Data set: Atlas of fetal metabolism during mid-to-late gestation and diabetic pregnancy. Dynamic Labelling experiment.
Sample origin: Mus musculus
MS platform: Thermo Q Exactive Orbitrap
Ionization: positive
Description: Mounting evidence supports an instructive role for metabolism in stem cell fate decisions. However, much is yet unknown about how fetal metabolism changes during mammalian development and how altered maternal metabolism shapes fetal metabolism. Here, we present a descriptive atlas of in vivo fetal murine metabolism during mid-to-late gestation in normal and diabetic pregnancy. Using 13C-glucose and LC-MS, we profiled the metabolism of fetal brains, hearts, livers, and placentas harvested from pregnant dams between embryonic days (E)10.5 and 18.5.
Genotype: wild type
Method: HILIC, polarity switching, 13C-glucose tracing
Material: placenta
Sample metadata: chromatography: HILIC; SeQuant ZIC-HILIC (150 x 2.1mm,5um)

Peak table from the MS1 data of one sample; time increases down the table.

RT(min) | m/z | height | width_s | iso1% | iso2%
10.35 | 212.0807 | 1.2e4 | 51 | - | -
10.35 | 694.0089 | 9.5e3 | 14 | - | -
10.35 | 112.1173 | 6.7e3 | 161 | - | -
10.35 | 181.1217 | 4.4e3 | 161 | - | -
10.35 | 232.0397 | 3.7e3 | 38 | - | -
10.35 | 124.1119 | 3.7e3 | 44 | - | -
10.35 | 133.0797 | 2.8e3 | 31 | - | -
10.41 | 484.9738 | 7.7e4 | 21 | 14 | -
10.41 | 102.1279 | 2.6e4 | 35 | - | -
10.41 | 506.9559 | 2.1e4 | 17 | - | -
10.41 | 487.9939 | 2.0e4 | 17 | - | -
10.41 | 502.0004 | 1.9e4 | 14 | - | -
10.41 | 528.9377 | 1.4e4 | 17 | - | -
10.41 | 550.9193 | 8.3e3 | 14 | - | -
10.41 | 509.9755 | 7.7e3 | 17 | - | -
10.41 | 133.1009 | 3.5e3 | 48 | - | -
10.41 | 344.8907 | 3.5e3 | 27 | - | -
10.41 | 250.9992 | 2.6e3 | 24 | - | -
10.47 | 317.9956 | 3.1e3 | 21 | - | -
10.47 | 115.9640 | 2.8e3 | 17 | - | -
10.47 | 252.1436 | 2.6e3 | 27 | - | -
10.52 | 173.1028 | 4.5e3 | 17 | - | -
10.52 | 135.1165 | 4.4e3 | 224 | - | -
10.52 | 175.1185 | 3.1e3 | 45 | - | -
10.52 | 124.0868 | 2.7e3 | 38 | - | -
10.58 | 537.0967 | 4.2e4 | 14 | 15 | -
10.58 | 306.0741 | 2.0e4 | 14 | - | -
10.58 | 328.0561 | 1.7e4 | 14 | - | -
10.58 | 112.1084 | 1.5e4 | 45 | - | -
10.58 | 112.1082 | 1.3e4 | 61 | - | -
10.58 | 548.0875 | 1.1e4 | 14 | - | -
10.58 | 537.5979 | 1.1e4 | 14 | 59 | -
10.58 | 320.9532 | 8.5e3 | 24 | - | -
10.58 | 234.0884 | 5.6e3 | 35 | - | -
10.58 | 111.0918 | 3.6e3 | 55 | - | -
10.58 | 191.1133 | 3.4e3 | 17 | - | -
10.58 | 237.0756 | 3.1e3 | 17 | - | -
10.64 | 205.1291 | 6.5e4 | 17 | - | -
10.64 | 218.0255 | 5.7e4 | 14 | - | -
10.64 | 258.9791 | 5.6e4 | 21 | 29 | 24
